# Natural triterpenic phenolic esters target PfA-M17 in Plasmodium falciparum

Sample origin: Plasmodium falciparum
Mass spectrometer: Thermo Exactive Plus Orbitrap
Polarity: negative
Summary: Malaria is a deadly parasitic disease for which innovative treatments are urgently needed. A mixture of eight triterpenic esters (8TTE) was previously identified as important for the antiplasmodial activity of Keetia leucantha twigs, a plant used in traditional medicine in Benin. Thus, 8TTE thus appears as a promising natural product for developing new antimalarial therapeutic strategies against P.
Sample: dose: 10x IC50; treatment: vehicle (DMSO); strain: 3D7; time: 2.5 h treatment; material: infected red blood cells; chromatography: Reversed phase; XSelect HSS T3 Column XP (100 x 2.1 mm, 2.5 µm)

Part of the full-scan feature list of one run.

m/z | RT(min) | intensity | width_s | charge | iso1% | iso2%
315.192 | 19.22 | 2.0e6 | 4 | 1 | 19 | -
629.510 | 19.22 | 5.2e5 | 4 | - | - | -
613.406 | 19.23 | 2.5e6 | 6 | 1 | 35 | -
592.396 | 19.23 | 2.5e6 | 4 | 1 | 38 | -
594.411 | 19.23 | 1.8e6 | 6 | 1 | 34 | -
648.458 | 19.23 | 1.8e6 | 4 | 1 | 35 | -
380.207 | 19.23 | 1.6e6 | 5 | - | - | -
366.228 | 19.23 | 1.3e6 | 10 | 1 | 25 | -
551.369 | 19.23 | 7.5e5 | 7 | - | - | -
555.400 | 19.23 | 5.7e5 | 13 | - | - | -
307.239 | 19.23 | 5.5e5 | 6 | - | - | -
606.411 | 19.24 | 2.2e6 | 4 | 1 | 38 | 22
609.374 | 19.24 | 2.0e6 | 4 | 1 | 36 | -
577.385 | 19.24 | 1.5e6 | 6 | 1 | 31 | -
583.396 | 19.24 | 1.1e6 | 7 | 1 | 32 | -
252.196 | 19.24 | 9.6e5 | 13 | - | - | -
611.390 | 19.24 | 9.4e5 | 5 | - | - | -
537.354 | 19.24 | 7.7e5 | 4 | - | - | -
626.437 | 19.24 | 6.5e5 | 7 | - | - | -
620.426 | 19.24 | 5.8e5 | 5 | - | - | -
387.249 | 19.24 | 5.8e5 | 11 | - | - | -
647.426 | 19.24 | 5.0e5 | 3 | - | - | -
596.427 | 19.25 | 4.3e6 | 5 | 1 | 34 | -
580.432 | 19.25 | 3.9e6 | 4 | 1 | 35 | -
309.218 | 19.25 | 3.3e6 | 7 | 1 | 20 | -
402.210 | 19.25 | 2.5e6 | 4 | 1 | 17 | -
278.176 | 19.25 | 2.5e6 | 6 | 1 | 21 | -
610.442 | 19.25 | 2.2e6 | 4 | 1 | 32 | -
313.249 | 19.25 | 1.6e6 | 6 | - | - | -
607.395 | 19.25 | 1.5e6 | 5 | 1 | 32 | -
313.165 | 19.25 | 1.5e6 | 5 | - | - | -
609.483 | 19.25 | 1.4e6 | 3 | 1 | 34 | -
608.427 | 19.25 | 1.3e6 | 4 | 1 | 34 | -
401.214 | 19.25 | 1.2e6 | 4 | - | - | -
622.515 | 19.25 | 1.2e6 | 4 | 1 | 42 | -
344.258 | 19.25 | 1.1e6 | 4 | - | - | -
578.416 | 19.25 | 1.0e6 | 8 | 1 | 46 | -
624.421 | 19.25 | 1.0e6 | 4 | - | - | -
523.338 | 19.25 | 9.4e5 | 5 | - | - | -
612.531 | 19.25 | 8.9e5 | 4 | 1 | 42 | -
625.588 | 19.25 | 8.6e5 | 4 | 1 | 40 | -
427.353 | 19.25 | 7.6e5 | 5 | - | - | -
541.458 | 19.25 | 6.9e5 | 5 | - | - | -
663.470 | 19.25 | 6.8e5 | 4 | - | - | -
345.194 | 19.25 | 6.6e5 | 4 | - | - | -
564.437 | 19.25 | 5.6e5 | 4 | - | - | -
332.163 | 19.25 | 5.5e5 | 4 | - | - | -
622.405 | 19.25 | 5.4e5 | 6 | - | - | -
336.214 | 19.25 | 5.4e5 | 8 | - | - | -
451.317 | 19.25 | 5.3e5 | 7 | - | - | -
308.223 | 19.25 | 5.2e5 | 11 | - | - | -
636.421 | 19.25 | 5.2e5 | 4 | - | - | -
279.171 | 19.25 | 5.1e5 | 7 | - | - | -
358.204 | 19.26 | 5.0e6 | 4 | 1 | 19 | -
596.536 | 19.26 | 4.5e6 | 4 | 1 | 35 | -
425.338 | 19.26 | 3.5e6 | 4 | 1 | 26 | -
371.291 | 19.26 | 3.3e6 | 5 | 1 | 25 | -
373.311 | 19.26 | 2.2e6 | 5 | 1 | 20 | 99
349.225 | 19.26 | 1.4e6 | 4 | - | - | -
357.207 | 19.26 | 1.0e6 | 4 | - | - | -
510.390 | 19.26 | 7.5e5 | 6 | - | - | -
331.239 | 19.26 | 7.4e5 | 5 | - | - | -
333.195 | 19.26 | 7.0e5 | 9 | - | - | -
317.199 | 19.26 | 6.4e5 | 3 | - | - | -
347.210 | 19.26 | 6.1e5 | 5 | - | - | -
351.222 | 19.26 | 5.2e5 | 3 | - | - | -
283.239 | 19.27 | 5.0e6 | 5 | 1 | 18 | -
384.242 | 19.27 | 2.4e6 | 3 | 1 | 24 | 39
565.385 | 19.27 | 2.2e6 | 5 | 1 | 35 | -
423.322 | 19.27 | 2.2e6 | 12 | 1 | 26 | -
293.176 | 19.27 | 1.4e6 | 4 | - | - | -
581.489 | 19.27 | 1.3e6 | 4 | - | - | -
666.469 | 19.27 | 1.3e6 | 4 | 1 | 37 | -
304.168 | 19.27 | 1.1e6 | 4 | - | - | -
575.417 | 19.27 | 1.1e6 | 4 | 1 | 34 | -
661.563 | 19.27 | 9.2e5 | 3 | - | - | -
650.436 | 19.27 | 7.7e5 | 4 | - | - | -
405.252 | 19.27 | 7.5e5 | 5 | - | - | -
368.207 | 19.27 | 6.7e5 | 6 | - | - | -
623.499 | 19.27 | 5.8e5 | 6 | - | - | -
649.442 | 19.27 | 5.2e5 | 6 | - | - | -
373.270 | 19.28 | 4.9e6 | 17 | 1 | 20 | -
429.296 | 19.28 | 3.3e6 | 6 | 1 | 24 | -
428.312 | 19.28 | 3.0e6 | 5 | 1 | 22 | -
339.229 | 19.28 | 2.5e6 | 7 | 1 | 22 | -
372.219 | 19.28 | 1.8e6 | 5 | 1 | 18 | 21
661.453 | 19.28 | 1.8e6 | 5 | 1 | 41 | -
594.448 | 19.28 | 1.7e6 | 4 | 1 | 27 | -
251.176 | 19.28 | 1.5e6 | 15 | - | - | -
697.537 | 19.28 | 1.4e6 | 4 | 1 | 44 | -
702.516 | 19.28 | 1.2e6 | 4 | 1 | 41 | -
351.228 | 19.28 | 1.0e6 | 12 | - | - | -
659.474 | 19.28 | 9.8e5 | 3 | 1 | 34 | -
410.290 | 19.28 | 9.4e5 | 5 | - | - | -
369.311 | 19.28 | 9.2e5 | 8 | - | - | -
437.338 | 19.28 | 9.0e5 | 13 | - | - | -
593.489 | 19.28 | 6.4e5 | 7 | - | - | -
264.160 | 19.28 | 6.1e5 | 13 | - | - | -
622.442 | 19.28 | 6.1e5 | 20 | - | - | -
621.411 | 19.28 | 5.7e5 | 6 | - | - | -
356.243 | 19.29 | 2.3e6 | 12 | 1 | 19 | -
320.222 | 19.29 | 1.9e6 | 6 | 1 | 27 | -
329.196 | 19.29 | 1.4e6 | 6 | - | - | -
269.175 | 19.29 | 1.1e6 | 7 | - | - | -
569.416 | 19.29 | 1.0e6 | 6 | - | - | -
401.265 | 19.29 | 9.0e5 | 10 | - | - | -
564.390 | 19.29 | 6.3e5 | 4 | - | - | -
636.458 | 19.30 | 5.4e6 | 4 | 1 | 34 | -
526.421 | 19.30 | 2.2e6 | 4 | 1 | 37 | -
563.405 | 19.30 | 1.7e6 | 9 | 1 | 31 | -
631.479 | 19.30 | 1.5e6 | 3 | 1 | 40 | -
440.301 | 19.30 | 7.1e5 | 7 | - | - | -
528.353 | 19.30 | 5.4e5 | 4 | - | - | -
534.390 | 19.30 | 5.3e5 | 6 | - | - | -
426.322 | 19.30 | 5.1e5 | 7 | - | - | -
625.515 | 19.31 | 3.0e6 | 4 | 1 | 37 | -
567.400 | 19.31 | 1.9e6 | 8 | 1 | 31 | -
511.374 | 19.31 | 1.7e6 | 7 | 1 | 30 | -
581.416 | 19.31 | 1.6e6 | 8 | 1 | 34 | -
609.411 | 19.31 | 1.3e6 | 6 | 1 | 31 | -
603.437 | 19.31 | 1.0e6 | 4 | 1 | 44 | -
549.390 | 19.31 | 9.4e5 | 6 | 1 | 40 | -
551.442 | 19.31 | 7.2e5 | 4 | - | - | -
322.274 | 19.31 | 5.6e5 | 6 | - | - | -
512.358 | 19.31 | 5.3e5 | 6 | - | - | -
496.364 | 19.31 | 5.0e5 | 3 | - | - | -
386.254 | 19.32 | 1.3e6 | 7 | - | - | -
400.233 | 19.32 | 1.3e6 | 7 | 1 | 25 | -
523.374 | 19.33 | 1.9e6 | 6 | 1 | 30 | -
372.238 | 19.33 | 1.4e6 | 7 | - | - | -
368.291 | 19.33 | 8.3e5 | 6 | - | - | -
253.168 | 19.33 | 8.3e5 | 4 | - | - | -
304.193 | 19.34 | 2.5e6 | 5 | 1 | 15 | -
269.187 | 19.34 | 2.3e6 | 5 | 1 | 17 | -
567.437 | 19.34 | 1.3e6 | 6 | 1 | 33 | -
439.353 | 19.34 | 9.5e5 | 8 | 1 | 31 | -
329.208 | 19.34 | 8.4e5 | 6 | - | - | -
293.223 | 19.34 | 8.2e5 | 6 | - | - | -
343.227 | 19.34 | 7.7e5 | 4 | - | - | -
471.343 | 19.34 | 7.2e5 | 6 | - | - | -
303.197 | 19.34 | 5.5e5 | 4 | - | - | -
582.448 | 19.35 | 3.1e6 | 5 | 1 | 37 | -
559.374 | 19.35 | 2.3e6 | 4 | 1 | 31 | -
316.248 | 19.35 | 2.2e6 | 5 | 1 | 18 | -
567.473 | 19.35 | 1.7e6 | 6 | 1 | 38 | -
442.316 | 19.35 | 1.4e6 | 7 | 1 | 26 | -
456.296 | 19.35 | 9.1e5 | 7 | - | - | -
470.395 | 19.35 | 8.6e5 | 6 | - | - | -
583.468 | 19.35 | 7.6e5 | 6 | 1 | 39 | -
561.390 | 19.35 | 7.0e5 | 6 | - | - | -
302.233 | 19.35 | 6.5e5 | 7 | - | - | -
348.200 | 19.35 | 6.1e5 | 5 | - | - | -
551.406 | 19.35 | 5.9e5 | 7 | - | - | -
611.427 | 19.35 | 5.8e5 | 8 | - | - | -
497.395 | 19.35 | 5.8e5 | 7 | - | - | -
256.228 | 19.35 | 5.7e5 | 6 | - | - | -
481.364 | 19.35 | 5.3e5 | 6 | - | - | -
537.390 | 19.36 | 2.2e6 | 7 | 1 | 33 | -
509.395 | 19.36 | 1.2e6 | 3 | - | - | -
389.257 | 19.36 | 1.0e6 | 6 | - | - | -
350.280 | 19.36 | 7.1e5 | 7 | - | - | -
395.327 | 19.36 | 6.4e5 | 7 | - | - | -
386.218 | 19.36 | 5.4e5 | 13 | - | - | -
357.191 | 19.36 | 5.3e5 | 10 | - | - | -
276.160 | 19.37 | 5.3e6 | 4 | 1 | 18 | -
266.212 | 19.37 | 3.5e6 | 6 | 1 | 17 | -
583.432 | 19.37 | 1.0e6 | 7 | 1 | 34 | -
543.401 | 19.37 | 9.0e5 | 4 | - | - | -
409.306 | 19.37 | 5.2e5 | 6 | - | - | -
328.249 | 19.37 | 1.8e6 | 4 | - | - | -
524.406 | 19.37 | 1.7e6 | 4 | 1 | 33 | -
424.343 | 19.37 | 9.1e5 | 6 | - | - | -
493.364 | 19.37 | 6.4e5 | 7 | - | - | -
267.207 | 19.37 | 5.4e5 | 5 | - | - | -
254.176 | 19.38 | 4.5e6 | 6 | 1 | 16 | -
425.265 | 19.38 | 1.6e6 | 5 | 1 | 24 | -
450.346 | 19.38 | 1.1e6 | 4 | - | - | -
302.189 | 19.38 | 9.2e5 | 4 | 1 | 31 | -
351.205 | 19.38 | 7.5e5 | 4 | - | - | -
413.338 | 19.38 | 6.6e5 | 7 | - | - | -
520.364 | 19.38 | 5.7e5 | 3 | - | - | -
317.200 | 19.39 | 3.4e6 | 4 | 1 | 19 | 36
474.390 | 19.39 | 1.5e6 | 6 | 1 | 31 | -
388.270 | 19.39 | 9.2e5 | 5 | - | - | -
336.194 | 19.39 | 8.7e5 | 5 | - | - | -
308.186 | 19.39 | 7.4e5 | 38 | - | - | -
480.343 | 19.39 | 7.2e5 | 7 | - | - | -
538.421 | 19.39 | 7.2e5 | 4 | - | - | -
508.374 | 19.39 | 7.1e5 | 4 | - | - | -
324.194 | 19.39 | 5.3e5 | 3 | - | - | -
411.249 | 19.39 | 5.3e5 | 19 | - | - | -
301.205 | 19.39 | 5.0e5 | 3 | - | - | -
288.217 | 19.40 | 2.8e6 | 4 | 1 | 17 | -
369.275 | 19.40 | 2.5e6 | 5 | 1 | 20 | -
325.249 | 19.40 | 2.0e6 | 4 | 1 | 23 | -
293.187 | 19.40 | 1.4e6 | 6 | - | - | -
352.212 | 19.40 | 9.8e5 | 7 | - | - | -
322.202 | 19.40 | 9.3e5 | 17 | - | - | -
382.223 | 19.40 | 8.8e5 | 8 | - | - | -
349.226 | 19.40 | 8.8e5 | 10 | - | - | -
391.273 | 19.40 | 6.8e5 | 4 | - | - | -
409.343 | 19.40 | 6.6e5 | 12 | - | - | -
553.421 | 19.40 | 5.4e5 | 6 | - | - | -
250.181 | 19.41 | 6.5e5 | 8 | - | - | -
609.520 | 19.42 | 5.1e6 | 6 | 1 | 38 | -
608.536 | 19.42 | 3.9e6 | 4 | 1 | 43 | -
415.317 | 19.42 | 2.5e6 | 8 | 1 | 27 | -
290.197 | 19.42 | 2.2e6 | 21 | 1 | 18 | -
627.531 | 19.42 | 1.9e6 | 4 | 1 | 38 | -
333.218 | 19.42 | 9.2e5 | 6 | - | - | -
432.330 | 19.42 | 8.2e5 | 9 | - | - | -
583.504 | 19.42 | 6.7e5 | 6 | - | - | -
592.541 | 19.42 | 6.6e5 | 3 | - | - | -
573.484 | 19.42 | 5.4e5 | 6 | - | - | -
587.500 | 19.42 | 5.3e5 | 4 | - | - | -
647.536 | 19.43 | 1.2e6 | 4 | 1 | 45 | -
624.531 | 19.43 | 1.1e6 | 4 | 1 | 39 | -
649.490 | 19.43 | 1.1e6 | 4 | - | - | -
607.505 | 19.43 | 8.1e5 | 6 | 1 | 36 | -
782.636 | 19.43 | 7.9e5 | 4 | 1 | 50 | -
576.401 | 19.43 | 7.5e5 | 6 | - | - | -
555.473 | 19.44 | 1.0e6 | 6 | 1 | 34 | -
721.547 | 19.44 | 8.2e5 | 4 | 1 | 41 | -
688.489 | 19.44 | 8.1e5 | 4 | - | - | -
716.532 | 19.44 | 7.2e5 | 5 | - | - | -
656.484 | 19.44 | 6.9e5 | 6 | - | - | -
553.458 | 19.44 | 6.9e5 | 6 | - | - | -
408.309 | 19.44 | 6.5e5 | 8 | - | - | -
707.494 | 19.44 | 6.5e5 | 4 | - | - | -
683.495 | 19.44 | 6.4e5 | 5 | - | - | -
485.432 | 19.44 | 6.1e5 | 6 | - | - | -
557.489 | 19.44 | 5.8e5 | 5 | - | - | -
349.213 | 19.44 | 5.6e5 | 7 | - | - | -
330.247 | 19.44 | 5.5e5 | 10 | - | - | -
386.327 | 19.45 | 3.6e6 | 4 | - | - | -
313.213 | 19.45 | 3.6e6 | 7 | 1 | 19 | -
320.223 | 19.45 | 2.6e6 | 6 | 1 | 19 | -
363.229 | 19.45 | 2.2e6 | 7 | 1 | 24 | -
668.484 | 19.45 | 1.8e6 | 4 | 1 | 45 | -
652.491 | 19.45 | 1.6e6 | 4 | 1 | 30 | -
723.563 | 19.45 | 1.4e6 | 4 | 1 | 37 | -
362.283 | 19.45 | 1.4e6 | 6 | 1 | 21 | 34
611.536 | 19.45 | 1.3e6 | 5 | 1 | 37 | -
719.531 | 19.45 | 1.2e6 | 5 | 1 | 38 | -
402.340 | 19.45 | 1.1e6 | 10 | - | - | -
690.505 | 19.45 | 8.0e5 | 4 | - | - | -
537.463 | 19.45 | 7.0e5 | 4 | - | - | -
623.499 | 19.45 | 7.0e5 | 4 | - | - | -
664.453 | 19.45 | 6.9e5 | 5 | - | - | -
681.479 | 19.45 | 6.5e5 | 6 | 1 | 39 | -
610.552 | 19.45 | 6.4e5 | 6 | 1 | 44 | -
269.223 | 19.45 | 5.3e5 | 13 | - | - | -
739.558 | 19.45 | 5.3e5 | 5 | - | - | -
452.385 | 19.45 | 5.0e5 | 6 | - | - | -
357.275 | 19.46 | 3.4e6 | 5 | 1 | 20 | -
356.207 | 19.46 | 2.9e6 | 6 | 1 | 19 | -
694.572 | 19.46 | 1.6e6 | 4 | 1 | 40 | -
681.516 | 19.46 | 1.5e6 | 4 | 1 | 40 | -
665.521 | 19.46 | 1.1e6 | 3 | 1 | 42 | -
665.485 | 19.46 | 1.1e6 | 4 | 1 | 49 | -
543.223 | 19.46 | 8.9e5 | 4 | - | - | -
472.287 | 19.46 | 8.8e5 | 6 | - | - | -
579.473 | 19.46 | 8.5e5 | 3 | - | - | -
429.277 | 19.46 | 6.7e5 | 4 | - | - | -
597.520 | 19.46 | 6.1e5 | 6 | - | - | -
614.437 | 19.46 | 5.9e5 | 6 | - | - | -
640.562 | 19.46 | 5.5e5 | 6 | - | - | -
723.527 | 19.46 | 5.3e5 | 4 | - | - | -
640.526 | 19.46 | 5.2e5 | 4 | - | - | -
667.500 | 19.47 | 4.7e6 | 5 | 1 | 40 | 8
329.244 | 19.47 | 2.8e6 | 9 | - | - | -
473.284 | 19.47 | 1.9e6 | 6 | 1 | 23 | -
568.432 | 19.47 | 1.8e6 | 4 | 1 | 33 | -
527.478 | 19.47 | 1.7e6 | 4 | 1 | 32 | -
716.484 | 19.47 | 1.6e6 | 4 | 1 | 48 | -
634.479 | 19.47 | 1.2e6 | 5 | 1 | 36 | -
662.583 | 19.47 | 1.2e6 | 4 | 1 | 36 | -
543.473 | 19.47 | 9.8e5 | 4 | - | - | -
336.254 | 19.47 | 6.4e5 | 6 | - | - | -
519.452 | 19.47 | 5.1e5 | 3 | - | - | -
260.186 | 19.48 | 5.0e6 | 5 | 1 | 14 | 14
294.218 | 19.48 | 4.0e6 | 5 | 1 | 18 | -
593.525 | 19.48 | 2.4e6 | 5 | 1 | 39 | -
408.238 | 19.48 | 1.9e6 | 5 | 1 | 24 | -
403.236 | 19.48 | 7.8e5 | 6 | - | - | -
349.189 | 19.48 | 5.4e5 | 10 | - | - | -
663.468 | 19.49 | 7.2e5 | 6 | 1 | 47 | -
435.285 | 19.50 | 3.0e6 | 6 | 1 | 28 | -
703.536 | 19.50 | 1.8e6 | 4 | 1 | 41 | -
355.296 | 19.50 | 7.6e5 | 6 | - | - | -
417.333 | 19.50 | 7.2e5 | 6 | - | - | -
691.499 | 19.50 | 6.7e5 | 6 | - | - | -
431.312 | 19.50 | 6.5e5 | 18 | - | - | -
483.379 | 19.50 | 6.0e5 | 4 | - | - | -
295.202 | 19.51 | 4.5e6 | 6 | 1 | 18 | -
336.218 | 19.51 | 1.5e6 | 7 | 1 | 23 | -
263.212 | 19.51 | 8.1e5 | 5 | - | - | -
372.249 | 19.51 | 7.4e5 | 10 | - | - | -
650.546 | 19.51 | 5.3e5 | 9 | - | - | -
499.374 | 19.51 | 5.1e5 | 8 | - | - | -
335.270 | 19.51 | 5.3e6 | 4 | 1 | 23 | -
526.385 | 19.51 | 1.6e6 | 3 | 1 | 29 | -
384.275 | 19.51 | 8.9e5 | 4 | - | - | -
373.243 | 19.51 | 5.1e5 | 13 | - | - | -
636.531 | 19.52 | 4.6e6 | 4 | 1 | 38 | 9
323.234 | 19.52 | 3.4e6 | 4 | 1 | 19 | -
401.337 | 19.52 | 3.4e6 | 7 | - | - | -
355.260 | 19.52 | 2.7e6 | 10 | 1 | 20 | -
325.202 | 19.52 | 2.7e6 | 10 | 1 | 17 | -
634.442 | 19.52 | 1.1e6 | 3 | 1 | 45 | -
359.210 | 19.52 | 8.2e5 | 5 | - | - | -
395.255 | 19.52 | 8.0e5 | 56 | - | - | -
470.395 | 19.52 | 6.8e5 | 6 | - | - | -
451.317 | 19.52 | 6.8e5 | 4 | - | - | -
336.229 | 19.52 | 6.4e5 | 4 | - | - | -
605.427 | 19.52 | 5.4e5 | 3 | - | - | -
619.443 | 19.52 | 5.1e5 | 2 | - | - | -
301.249 | 19.52 | 5.1e5 | 6 | - | - | -
536.370 | 19.53 | 3.7e6 | 4 | 1 | 30 | -
609.458 | 19.53 | 3.5e6 | 4 | 1 | 35 | -
294.207 | 19.53 | 2.5e6 | 6 | 1 | 17 | -
280.179 | 19.53 | 1.4e6 | 5 | 1 | 19 | -
606.411 | 19.53 | 6.9e5 | 5 | - | - | -
469.327 | 19.53 | 6.7e5 | 6 | - | - | -
550.385 | 19.53 | 5.4e5 | 5 | - | - | -
702.505 | 19.53 | 5.3e5 | 6 | - | - | -
620.426 | 19.54 | 1.8e6 | 4 | 1 | 35 | -
590.416 | 19.54 | 1.2e6 | 4 | 1 | 33 | -
441.405 | 19.54 | 1.0e6 | 5 | - | - | -
552.401 | 19.54 | 7.9e5 | 5 | - | - | -
265.180 | 19.54 | 6.6e5 | 7 | - | - | -
594.411 | 19.54 | 5.6e5 | 14 | - | - | -
483.307 | 19.54 | 5.6e5 | 4 | - | - | -
295.238 | 19.54 | 5.0e5 | 6 | - | - | -
662.474 | 19.54 | 5.0e5 | 11 | - | - | -
286.202 | 19.55 | 3.2e6 | 6 | 1 | 15 | -
409.270 | 19.55 | 2.2e6 | 7 | 1 | 23 | -
661.551 | 19.55 | 1.9e6 | 5 | 1 | 44 | -
349.249 | 19.55 | 1.6e6 | 7 | - | - | -
644.463 | 19.55 | 1.1e6 | 4 | 1 | 38 | -
622.442 | 19.55 | 7.9e5 | 8 | - | - | -
615.437 | 19.55 | 7.3e5 | 4 | - | - | -
258.207 | 19.55 | 5.0e5 | 6 | - | - | -
633.447 | 19.56 | 3.7e6 | 4 | 1 | 34 | -
566.416 | 19.56 | 2.7e6 | 4 | 1 | 33 | -
318.228 | 19.56 | 2.5e6 | 6 | 1 | 17 | -
597.411 | 19.56 | 1.4e6 | 4 | - | - | -
316.227 | 19.56 | 1.3e6 | 4 | - | - | -
422.290 | 19.56 | 1.2e6 | 5 | 1 | 31 | -
565.421 | 19.56 | 1.1e6 | 4 | - | - | -
648.458 | 19.56 | 8.3e5 | 8 | - | - | -
403.230 | 19.56 | 7.2e5 | 4 | - | - | -
364.213 | 19.56 | 6.2e5 | 19 | - | - | -
353.252 | 19.56 | 5.4e5 | 7 | - | - | -
342.209 | 19.56 | 5.3e5 | 3 | - | - | -
589.384 | 19.56 | 5.1e5 | 3 | - | - | -
385.307 | 19.57 | 4.5e6 | 5 | 1 | 23 | -
370.215 | 19.57 | 2.3e6 | 6 | 1 | 29 | 42
360.219 | 19.57 | 2.1e6 | 4 | - | - | -
555.400 | 19.57 | 1.6e6 | 4 | 1 | 35 | -
404.226 | 19.57 | 1.5e6 | 5 | - | - | -
598.443 | 19.57 | 1.4e6 | 7 | 1 | 35 | -
591.437 | 19.57 | 1.1e6 | 5 | - | - | -
625.515 | 19.57 | 9.7e5 | 4 | 1 | 38 | -
649.442 | 19.57 | 9.4e5 | 4 | - | - | -
527.369 | 19.57 | 6.5e5 | 5 | - | - | -
318.209 | 19.57 | 6.3e5 | 4 | - | - | -
747.563 | 19.57 | 5.9e5 | 3 | - | - | -
557.416 | 19.57 | 5.7e5 | 4 | - | - | -
564.401 | 19.57 | 5.4e5 | 5 | - | - | -
350.233 | 19.58 | 4.5e6 | 6 | 1 | 22 | -
279.160 | 19.58 | 4.2e6 | 4 | 1 | 16 | -
411.358 | 19.58 | 1.9e6 | 6 | 1 | 28 | -
410.254 | 19.58 | 1.3e6 | 8 | 1 | 25 | -
535.411 | 19.58 | 1.1e6 | 4 | - | - | -
592.431 | 19.58 | 6.6e5 | 10 | - | - | -
567.400 | 19.59 | 4.3e6 | 4 | 1 | 33 | -
619.431 | 19.59 | 2.9e6 | 4 | 1 | 30 | -
525.390 | 19.59 | 2.5e6 | 3 | 1 | 28 | -
265.192 | 19.59 | 2.3e6 | 6 | 1 | 16 | -
409.306 | 19.59 | 2.0e6 | 6 | 1 | 27 | -
285.126 | 19.59 | 1.2e6 | 4 | - | - | -
604.468 | 19.59 | 1.2e6 | 6 | 1 | 34 | -
386.210 | 19.59 | 1.1e6 | 4 | - | - | -
251.176 | 19.59 | 1.1e6 | 6 | - | - | -
334.179 | 19.59 | 1.0e6 | 7 | - | - | -
400.233 | 19.59 | 9.7e5 | 11 | - | - | -
294.170 | 19.59 | 9.6e5 | 6 | - | - | -
373.219 | 19.59 | 9.4e5 | 4 | - | - | -
322.238 | 19.59 | 9.0e5 | 7 | - | - | -
618.447 | 19.59 | 8.2e5 | 5 | - | - | -
680.557 | 19.59 | 6.8e5 | 4 | - | - | -
552.437 | 19.59 | 6.7e5 | 4 | - | - | -
527.406 | 19.59 | 6.6e5 | 4 | - | - | -
606.448 | 19.59 | 6.3e5 | 9 | - | - | -
565.385 | 19.59 | 5.8e5 | 4 | - | - | -
550.421 | 19.59 | 5.7e5 | 4 | - | - | -
582.411 | 19.59 | 5.3e5 | 3 | - | - | -
562.421 | 19.59 | 5.0e5 | 8 | - | - | -
607.432 | 19.59 | 5.0e5 | 9 | - | - | -
